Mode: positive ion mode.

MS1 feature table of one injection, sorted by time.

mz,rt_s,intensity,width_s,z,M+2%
156.044,3,3.5e3,2,-,-
230.893,4,4.1e3,4,-,-
230.889,6,4.0e3,7,-,-
231.907,7,4.2e3,3,-,-
291.968,8,4.1e3,4,-,-
291.964,9,4.2e3,2,-,-
220.169,11,3.6e3,6,-,-
275.990,11,3.5e3,4,-,-
255.000,11,4.9e3,4,-,-
271.916,11,4.3e3,11,-,-
239.966,11,4.5e3,3,-,-
218.151,12,1.3e4,3,-,-
239.969,13,5.0e3,8,-,-
220.172,14,3.5e3,3,-,-
272.936,14,5.6e3,6,-,-
126.989,14,3.5e3,15,-,-
308.957,15,4.2e3,15,-,-
236.992,15,3.4e3,7,-,-
301.115,16,1.4e4,1,1,-
299.115,16,5.6e3,1,1,-
139.988,16,2.4e4,2,-,-
259.143,16,2.1e4,1,-,-
307.146,16,1.1e4,1,-,-
322.140,16,9.8e3,2,-,-
98.961,16,6.3e3,2,-,-
324.137,16,3.6e3,2,-,-
293.122,16,1.2e4,3,1,-
230.889,16,4.4e3,6,-,-
287.177,16,7.1e3,2,-,-
203.480,16,6.5e3,2,-,-
232.927,16,6.4e3,3,-,-
304.167,16,5.6e3,2,-,-
85.089,16,4.6e3,2,-,-
291.964,16,3.2e3,3,-,-
274.968,18,8.9e3,4,-,-
100.548,18,9.7e3,2,-,-
275.987,18,9.3e3,2,-,-
145.009,18,8.9e3,1,-,-
216.953,18,8.5e3,3,-,-
186.037,18,5.9e3,2,-,-
240.968,18,5.6e3,2,-,-
126.998,18,5.5e3,1,-,-
318.028,18,4.6e3,2,-,-
177.571,18,4.6e3,2,-,-
292.983,18,3.3e3,2,-,-
239.969,18,2.6e4,2,-,-
82.014,18,2.5e4,2,1,-
151.036,18,2.4e4,2,1,15
303.038,18,2.3e4,1,-,-
198.941,18,2.2e4,2,1,-
124.041,18,1.5e4,2,-,-
125.038,18,1.3e4,2,-,-
341.103,18,9.0e3,2,-,-
216.950,18,8.2e3,2,-,-
182.962,18,7.5e3,1,-,-
323.094,18,7.0e3,2,-,-
168.566,18,5.5e3,2,-,-
164.067,18,5.4e3,1,-,-
277.001,18,5.4e3,1,-,-
371.961,18,4.6e3,2,-,-
195.996,18,4.6e3,1,-,-
168.025,18,4.1e3,2,-,-
100.024,18,3.7e3,2,-,-
159.560,18,3.2e3,2,-,-
225.991,19,2.0e4,2,-,-
84.080,19,1.8e4,1,-,-
218.151,19,6.7e3,2,-,-
420.972,19,2.7e4,2,-,-
236.907,19,1.5e4,1,-,-
556.947,19,1.3e4,1,-,-
321.036,19,1.1e4,1,-,-
424.897,19,5.0e3,1,-,-
336.845,20,2.5e4,1,-,-
510.953,20,2.2e4,1,-,-
562.967,20,2.2e4,1,-,-
494.980,20,1.6e4,1,-,-
174.938,20,1.4e4,2,-,-
291.014,20,1.4e4,1,-,-
526.928,20,1.3e4,1,-,-
456.845,20,1.2e4,1,-,-
440.871,20,1.1e4,2,-,-
443.129,20,1.1e4,1,-,-
459.105,20,1.0e4,1,-,-
327.056,20,1.0e4,1,-,-
361.001,20,1.0e4,1,-,-
472.821,20,8.8e3,1,-,-
646.930,20,7.8e3,1,-,-
188.176,20,7.7e3,2,-,-
226.952,20,7.3e3,1,-,-
540.812,20,6.9e3,1,-,-
546.994,20,6.8e3,1,-,-
200.042,20,6.6e3,2,-,-
524.836,20,6.6e3,1,-,-
158.965,20,6.0e3,1,-,-
388.858,20,5.7e3,1,-,-
630.955,20,4.8e3,1,-,-
508.861,20,3.7e3,1,-,-
178.059,20,3.6e3,2,-,-
630.790,20,2.4e4,1,-,-
342.862,20,2.4e4,1,-,-
578.775,20,2.0e4,1,-,-
358.836,20,1.9e4,1,-,-
219.083,20,1.7e4,1,-,-
614.817,20,1.7e4,1,-,-
124.922,20,1.6e4,1,-,-
714.749,20,1.6e4,1,-,-
387.008,20,1.5e4,1,-,-
512.784,20,1.5e4,1,-,-
698.780,20,1.4e4,1,-,-
292.848,20,1.3e4,1,-,-
260.899,20,1.3e4,1,-,-
530.854,20,1.1e4,1,-,-
326.889,20,1.1e4,1,-,-
371.033,20,7.6e3,1,-,-
376.975,20,7.5e3,2,-,-
106.950,20,7.0e3,2,-,-
648.764,20,6.8e3,1,-,-
580.775,20,6.6e3,1,-,-
464.866,20,5.2e3,2,-,-
396.876,20,4.8e3,1,-,-
360.837,20,4.8e3,1,-,-
151.951,20,2.6e4,1,-,-
197.101,20,6.6e3,2,-,-
179.092,20,3.9e3,2,-,-
212.853,21,2.6e4,1,-,-
213.077,21,2.0e4,2,-,-
203.933,21,1.8e4,2,-,-
180.904,21,1.1e4,2,-,-
300.972,21,4.5e3,1,-,-
366.904,21,1.1e4,1,-,-
162.955,21,8.7e3,2,-,-
631.887,21,3.3e3,2,-,-
185.959,21,2.6e4,2,-,-
169.986,21,2.2e4,2,-,-
110.071,21,2.2e4,2,-,-
479.958,21,1.7e4,2,-,-
399.148,21,1.6e4,1,-,-
263.015,21,1.3e4,2,-,-
137.071,21,9.7e3,2,-,-
642.933,21,9.5e3,1,-,-
189.134,21,9.3e3,1,-,-
353.055,21,7.9e3,1,-,-
452.920,21,6.4e3,2,-,-
334.956,21,5.4e3,1,-,-
626.955,21,5.1e3,1,-,-
463.984,21,4.8e3,1,-,-
615.894,21,4.7e3,2,-,-
192.025,21,4.6e3,3,-,-
374.099,21,4.6e3,1,-,-
157.108,21,4.4e3,2,-,-
151.046,21,4.2e3,1,-,-
647.871,21,4.1e3,2,-,-
604.832,21,3.3e3,2,-,-
341.990,21,3.2e3,2,-,-
630.948,21,3.1e3,2,-,-
495.934,22,2.3e4,1,-,-
278.987,22,1.5e4,2,-,-
369.028,22,1.5e4,2,-,-
430.010,22,1.0e4,2,-,-
451.992,22,8.7e3,2,-,-
124.999,22,8.1e3,2,-,-
320.977,22,8.0e3,3,-,-
414.003,22,7.7e3,2,-,-
367.140,22,7.6e3,2,-,-
290.149,22,7.5e3,2,-,-
304.163,22,7.5e3,3,-,-
467.971,22,7.2e3,1,-,-
473.946,22,6.7e3,1,-,-
497.928,22,6.1e3,1,-,-
420.015,22,6.0e3,1,-,-
326.979,22,6.0e3,1,-,-
164.009,22,5.9e3,1,-,-
336.952,22,5.2e3,3,-,-
483.950,22,4.9e3,2,-,-
259.114,22,4.8e3,2,-,-
301.188,22,4.2e3,2,-,-
361.187,22,3.8e3,1,-,-
614.976,22,3.7e3,3,-,-
84.044,22,2.7e4,2,-,-
283.020,22,2.4e4,2,-,-
298.995,22,1.9e4,2,-,-
159.076,22,1.4e4,2,-,-
102.055,22,1.0e4,1,-,-
489.121,22,6.8e3,2,-,-
362.005,22,6.1e3,2,-,-
244.168,22,5.7e3,1,-,-
445.996,22,5.3e3,2,-,-
386.962,22,4.1e3,2,-,-
377.978,22,4.0e3,2,-,-
313.057,22,3.9e3,3,-,-
446.905,22,3.8e3,2,-,-
511.099,22,3.6e3,2,-,-
235.021,22,3.4e3,2,-,-
402.967,22,3.3e3,2,-,-
365.108,22,2.7e4,2,1,-
126.022,22,2.2e4,2,-,-
340.022,22,1.4e4,2,-,-
324.048,22,1.2e4,2,-,-
255.065,22,1.1e4,3,-,-
344.088,22,1.0e4,2,-,-
114.065,22,1.0e4,2,-,-
409.002,22,4.6e3,1,-,-
433.206,22,3.8e3,2,-,-
441.853,22,3.8e3,3,-,-
315.004,22,3.7e3,1,-,-
746.217,22,3.3e3,2,-,-
129.065,22,2.6e4,2,-,-
112.999,22,1.6e4,2,-,-
261.104,22,8.7e3,2,-,-
381.966,22,4.6e3,3,-,-
419.862,22,3.5e3,3,-,-
730.246,22,3.4e3,1,-,-
310.114,22,3.1e3,2,-,-
90.055,23,2.6e4,2,-,-
332.096,23,1.9e4,2,-,-
287.246,23,1.8e4,2,-,-
274.093,23,1.4e4,2,1,-
292.104,23,7.4e3,2,-,-
227.223,23,6.7e3,3,-,-
260.053,23,5.4e3,2,-,-
260.172,23,4.8e3,3,-,-
568.190,23,4.7e3,2,1,-
138.055,23,4.5e3,2,-,-
415.051,23,4.4e3,3,-,-
584.163,23,4.2e3,2,1,-
158.129,23,3.5e3,2,-,-
450.163,23,3.3e3,2,-,-
466.137,23,3.2e3,2,-,-
264.121,23,2.4e4,2,-,-
705.191,23,2.1e4,2,1,11
689.220,23,2.0e4,2,-,-
317.195,23,1.8e4,2,1,-
102.091,23,1.3e4,1,-,-
244.082,23,1.0e4,2,-,-
228.978,23,9.2e3,3,-,-
329.195,23,7.0e3,2,1,-
488.264,23,5.7e3,2,-,-
348.072,23,2.7e4,3,1,7
263.018,23,1.9e4,3,-,-
374.218,23,1.5e4,2,1,-
345.217,23,1.4e4,2,1,-
369.252,23,1.1e4,2,-,-
363.191,23,8.0e3,2,-,-
343.212,23,7.3e3,2,-,-
403.089,23,6.5e3,2,-,-
306.056,23,6.5e3,2,-,-
431.240,23,5.0e3,2,-,-
851.275,23,4.7e3,1,-,-
331.208,23,4.5e3,2,-,-
347.202,23,3.1e3,3,-,-
112.050,24,2.6e4,2,-,-
188.129,24,1.8e4,2,-,-
246.093,24,1.8e4,2,-,-
362.017,24,1.6e4,2,-,-
277.103,24,1.5e4,2,-,-
361.186,24,1.5e4,2,1,-
136.062,24,1.4e4,2,-,-
346.042,24,1.4e4,2,1,-
170.075,24,1.3e4,1,-,-
272.173,24,1.2e4,2,-,-
428.290,24,7.1e3,2,1,-
330.061,24,6.3e3,2,-,-
314.086,24,6.1e3,2,-,-
238.039,24,6.0e3,3,-,-
390.082,24,5.5e3,2,-,-
88.021,24,5.4e3,2,-,-
360.226,24,4.9e3,2,-,-
388.232,24,3.9e3,1,-,-
383.999,24,3.7e3,2,-,-
238.165,24,3.1e3,2,-,-
327.071,24,2.0e4,2,-,-
125.070,24,1.5e4,2,-,-
139.086,24,1.5e4,2,-,-
192.159,24,1.3e4,2,-,-
275.936,24,6.8e3,4,-,-
293.945,24,4.4e3,3,-,-
234.908,24,4.0e3,5,-,-
334.116,24,3.8e3,2,-,-
374.110,24,3.8e3,2,-,-
332.885,24,3.4e3,2,-,-
405.211,24,1.1e4,3,1,-
146.028,24,8.2e3,2,-,-
179.991,24,5.3e3,9,-,-
192.032,24,4.4e3,2,-,-
136.932,25,2.1e4,9,-,-
193.931,25,8.2e3,8,1,-
223.965,25,5.3e3,9,-,-
316.999,25,4.9e3,5,-,-
145.050,25,4.5e3,2,-,-
270.955,25,6.8e3,5,-,-
161.981,25,6.7e3,8,1,-
207.985,25,3.7e3,9,-,-
147.114,25,3.7e3,7,-,-
261.948,25,3.5e3,6,-,-
270.952,25,7.0e3,3,-,-
163.968,26,3.2e3,4,-,-
261.057,26,3.1e3,2,-,-
112.007,26,3.6e3,5,-,-
163.972,26,3.4e3,9,-,-
218.983,26,1.1e4,8,-,-
204.997,26,1.0e4,8,-,-
112.112,26,3.9e3,5,-,-
218.151,26,3.7e3,5,1,-
129.138,27,6.0e3,8,-,-
195.969,28,2.5e4,10,-,-
236.995,28,3.9e3,2,-,-
172.977,28,3.4e3,5,-,-
232.013,29,6.9e3,4,-,-
156.042,30,4.5e3,5,-,-
247.041,30,8.6e3,2,-,-
255.945,30,3.2e3,6,-,-
159.969,30,9.4e3,6,-,-
123.040,30,6.4e3,6,-,-
142.977,30,3.8e3,7,-,-
220.026,30,3.3e3,3,-,-
160.988,31,5.0e3,5,-,-
255.003,31,4.4e3,4,-,-
192.033,31,3.3e3,2,-,-
203.035,31,8.4e3,2,-,-
141.001,31,1.4e4,1,-,-
88.023,31,1.2e4,1,-,-
77.039,31,1.2e4,1,-,-
280.098,31,8.7e3,2,-,-
151.035,31,7.6e3,1,-,-
160.133,32,1.2e4,2,1,-
125.070,32,1.1e4,3,-,-
202.038,32,7.9e3,2,-,-
136.061,32,7.4e3,2,-,-
266.073,32,1.9e4,1,-,-
282.047,32,1.8e4,2,-,-
371.110,32,9.0e3,2,-,-
196.983,32,6.2e3,2,-,-
186.111,32,5.2e3,2,-,-
263.012,32,4.8e3,2,-,-
515.142,32,4.1e3,2,2,-
272.169,32,3.3e3,2,-,-
113.034,33,2.5e4,2,-,-
228.081,33,2.1e4,2,-,-
327.067,33,2.1e4,2,1,-
324.058,33,1.7e4,2,-,-
361.184,33,1.1e4,2,1,-
346.039,33,9.5e3,2,-,-
362.009,33,8.8e3,3,-,-
421.045,33,4.4e3,2,-,-
368.990,33,4.1e3,2,-,-
203.142,33,2.0e4,2,-,-
192.159,33,1.1e4,2,-,-
237.027,33,2.2e4,2,-,-
170.012,33,1.8e4,3,-,-
226.961,33,1.7e4,3,-,-
201.007,33,1.6e4,2,-,-
152.001,33,1.5e4,2,1,-
110.974,33,1.2e4,2,-,-
236.073,33,1.2e4,11,-,-
234.028,33,1.1e4,3,-,-
309.049,33,9.6e3,2,-,-
136.023,33,9.4e3,2,-,-
154.990,33,8.1e3,160,-,-
119.019,33,6.2e3,1,-,-
167.510,33,6.0e3,3,-,-
229.046,33,4.1e3,3,-,-
252.988,33,4.0e3,2,-,-
244.971,33,3.4e3,2,-,-
316.990,33,3.4e3,3,-,-
113.964,34,2.1e4,210,1,-
346.997,34,1.7e4,3,-,-
110.009,34,1.6e4,9,-,-
277.032,34,7.9e3,3,-,-
206.033,34,7.5e3,2,-,-
297.014,34,5.2e3,2,-,-
154.034,34,4.7e3,2,-,-
377.024,34,4.6e3,2,-,-
173.009,34,3.8e3,2,-,-
231.082,34,3.7e3,2,-,-
260.047,34,3.4e3,2,-,-
172.045,34,3.4e3,3,-,-
302.969,34,9.1e3,3,-,-
393.000,34,6.6e3,3,1,-
158.505,34,5.8e3,3,-,-
145.050,34,3.8e3,2,-,-
354.938,34,3.3e3,3,-,-
96.044,34,5.3e3,2,-,-
265.023,35,2.5e4,4,-,-
439.013,35,4.0e3,3,1,-
249.046,35,3.6e3,5,-,-
135.027,35,3.5e3,3,-,-
283.034,35,3.1e3,3,-,-
324.045,35,1.7e4,2,-,-
401.061,35,5.4e3,2,1,-
216.017,35,5.2e3,3,-,-
317.537,35,3.1e3,2,-,-
193.003,36,2.5e4,3,-,-
409.002,36,2.4e4,2,1,-
272.967,36,2.3e4,3,-,-
311.030,36,1.9e4,2,1,-
295.063,36,1.4e4,3,-,-
156.020,36,1.1e4,3,2,-
300.006,36,8.9e3,2,-,-
120.019,36,6.6e3,3,-,-
288.028,36,6.0e3,2,-,-
